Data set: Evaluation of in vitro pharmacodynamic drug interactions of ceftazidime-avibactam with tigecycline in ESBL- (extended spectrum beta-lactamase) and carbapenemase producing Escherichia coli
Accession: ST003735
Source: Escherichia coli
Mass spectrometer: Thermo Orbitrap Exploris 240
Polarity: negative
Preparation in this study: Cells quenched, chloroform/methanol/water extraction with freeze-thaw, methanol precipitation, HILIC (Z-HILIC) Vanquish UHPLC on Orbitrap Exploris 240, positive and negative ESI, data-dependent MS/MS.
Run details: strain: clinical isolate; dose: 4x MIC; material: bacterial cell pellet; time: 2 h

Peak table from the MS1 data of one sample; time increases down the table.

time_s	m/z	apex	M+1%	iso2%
372	172.832	3.6e5	-	-
372	331.874	2.2e5	-	-
372	182.811	9.5e4	-	-
373	73.030	4.9e5	-	-
373	345.081	1.6e5	13	-
374	153.055	3.4e5	-	-
374	162.940	9.8e4	-	-
375	89.025	8.7e5	-	-
375	132.868	7.8e5	-	-
375	212.016	1.5e5	-	-
375	312.047	1.1e5	-	-
375	239.035	4.1e5	-	-
375	296.070	1.7e5	14	-
375	283.908	1.1e5	-	-
375	290.923	1.0e5	-	-
375	355.188	7.2e4	-	-
376	148.044	7.8e5	7	-
376	291.919	7.2e5	10	39
376	236.061	6.0e5	-	-
376	153.055	4.5e5	-	-
376	134.865	4.3e5	-	-
376	136.863	2.0e5	-	-
376	347.079	1.9e5	-	-
376	153.061	1.8e5	-	-
376	356.172	1.7e5	23	-
376	314.944	9.6e4	-	-
376	281.911	9.3e4	-	-
376	235.954	8.7e4	-	-
377	252.035	2.3e5	-	-
377	105.051	1.0e5	-	-
377	155.057	8.9e4	-	-
377	391.114	8.4e4	-	-
377	288.918	7.2e4	-	-
377	89.025	1.5e6	-	-
377	289.922	1.5e6	-	-
377	287.925	1.2e6	-	-
377	132.868	8.1e5	-	-
377	171.835	2.4e5	-	-
377	179.038	1.1e5	-	-
377	346.027	9.8e4	-	-
377	255.009	8.7e4	-	-
377	316.941	7.9e4	-	-
378	218.104	8.9e5	10	-
378	331.105	2.6e5	-	-
379	73.030	4.5e5	-	-
379	281.099	4.0e5	13	-
381	61.018	2.1e6	-	-
381	89.025	1.8e6	3	3
381	134.865	3.4e5	-	-
382	154.060	9.0e4	-	-
383	197.852	1.9e6	-	-
383	195.855	1.5e6	-	-
385	171.947	7.2e4	-	-
385	61.018	2.1e6	-	-
386	175.829	1.2e5	-	-
387	137.105	8.1e5	-	-
387	134.895	1.1e5	-	-
387	61.018	2.1e6	-	-
387	73.030	5.3e5	-	-
387	176.826	5.3e5	-	-
388	197.852	2.1e6	7	25
388	141.017	2.0e6	-	-
388	174.829	1.4e6	-	-
388	156.991	5.8e5	-	-
388	119.947	8.4e4	-	-
390	137.105	7.5e5	-	-
390	201.848	3.5e5	-	-
391	173.832	3.7e5	2	-
391	180.924	9.6e4	-	-
392	61.018	2.1e6	-	-
392	170.092	4.2e5	-	-
392	328.046	1.0e5	11	-
394	61.018	2.0e6	-	-
394	160.062	1.0e5	-	-
395	89.025	1.1e6	-	-
395	223.799	9.9e4	-	-
397	121.089	2.5e5	-	-
398	61.018	2.1e6	-	-
398	132.868	5.7e5	-	-
398	221.801	8.8e4	-	-
399	190.860	8.8e4	-	-
401	156.991	5.0e5	-	-
402	171.834	2.1e5	-	-
403	121.089	1.0e6	-	-
403	61.018	2.0e6	-	-
403	83.025	3.3e5	-	-
404	73.030	6.4e5	-	-
404	156.991	5.7e5	-	-
404	106.041	2.3e5	-	-
404	179.038	1.1e5	-	-
405	61.018	2.0e6	-	-
405	288.193	8.6e5	13	-
405	264.149	4.9e5	10	33
405	291.168	3.4e5	12	-
406	83.025	2.6e5	-	-
406	228.172	1.0e5	-	-
407	116.072	8.7e5	-	-
407	89.025	8.6e5	-	-
407	136.863	1.5e5	-	-
408	132.868	5.6e5	-	-
410	116.072	2.1e6	-	-
410	213.125	1.9e5	13	-
411	106.041	1.7e5	-	-
412	146.966	1.5e6	-	-
412	155.002	3.2e5	4	-
412	120.085	3.9e5	-	-
413	179.038	1.2e5	-	-
414	122.086	7.3e4	-	-
414	106.041	4.6e5	-	-
414	356.172	1.4e5	19	-
414	91.030	8.5e4	-	-
415	203.092	3.3e5	-	-
415	172.832	2.7e5	-	-
415	119.947	1.6e5	-	-
415	179.038	1.1e5	-	-
415	179.047	8.9e4	-	-
416	120.085	4.8e5	-	-
416	219.066	1.4e5	-	-
417	143.035	1.4e5	-	-
417	135.895	8.3e4	-	-
417	134.895	8.2e5	-	-
417	73.030	7.2e5	-	-
417	136.892	2.5e5	-	-
417	266.079	7.2e4	-	-
418	171.834	1.4e5	-	-
418	116.929	1.1e5	-	-
419	168.836	1.8e6	-	-
419	194.906	1.7e5	-	-
419	141.017	1.3e6	-	-
420	209.949	3.5e5	11	16
420	146.966	1.4e6	-	-
420	134.865	3.3e5	-	-
420	167.837	2.3e5	-	-
420	127.001	2.2e5	-	-
420	169.834	2.0e5	-	-
420	136.863	1.5e5	-	-
420	172.958	1.5e5	-	-
420	171.832	7.9e4	-	-
420	192.857	7.4e4	-	-
421	132.868	5.9e5	-	-
421	208.935	3.8e5	-	-
421	171.066	3.3e5	8	-
421	313.931	1.4e5	-	-
421	235.954	1.2e5	-	-
421	288.909	1.2e5	-	-
422	286.912	2.4e5	-	-
422	210.932	1.6e5	-	-
422	232.925	1.5e5	-	-
422	250.982	1.3e5	-	-
422	278.001	1.0e5	-	-
422	103.040	8.8e4	-	-
423	163.841	2.0e5	-	-
423	165.838	2.0e5	-	-
423	190.860	1.1e5	-	-
424	158.939	9.8e4	-	-
425	119.073	1.2e6	-	-
425	156.991	8.2e5	-	-
426	199.849	2.5e5	-	-
426	179.038	1.2e5	-	-
428	73.030	5.0e5	-	-
429	283.029	9.6e4	-	-
429	156.991	8.3e5	-	-
430	132.868	7.1e5	-	-
430	89.025	7.1e5	-	-
430	73.030	4.2e5	-	-
430	136.863	1.8e5	-	-
430	196.059	1.3e5	-	-
431	217.050	8.9e4	-	-
432	261.085	1.2e5	23	15
432	253.916	1.0e5	-	-
432	142.020	1.2e5	-	-
433	156.991	9.0e5	6	8
433	254.937	7.1e5	7	37
433	89.025	6.6e5	-	-
433	252.940	5.8e5	-	-
433	249.920	5.2e5	5	37
433	202.029	1.4e5	-	-
433	258.933	1.3e5	-	-
433	256.068	9.9e4	-	-
433	137.105	5.2e5	-	-
433	73.030	4.2e5	-	-
433	242.967	2.3e5	13	-
433	199.851	1.7e5	-	-
434	121.089	1.2e6	-	-
434	173.831	4.7e5	-	-
434	247.923	4.2e5	6	-
434	277.120	7.8e4	-	-
435	61.987	7.9e4	-	-
435	244.966	1.6e5	-	-
435	118.070	1.5e5	-	-
435	194.878	9.3e4	-	-
436	217.003	1.3e6	8	-
436	197.852	1.0e6	8	-
436	195.855	9.0e5	-	-
436	240.970	3.6e5	-	-
436	234.976	3.0e5	6	39
436	65.015	2.5e5	-	-
436	201.848	1.8e5	-	-
436	231.979	7.4e4	-	-
437	195.811	8.7e5	-	-
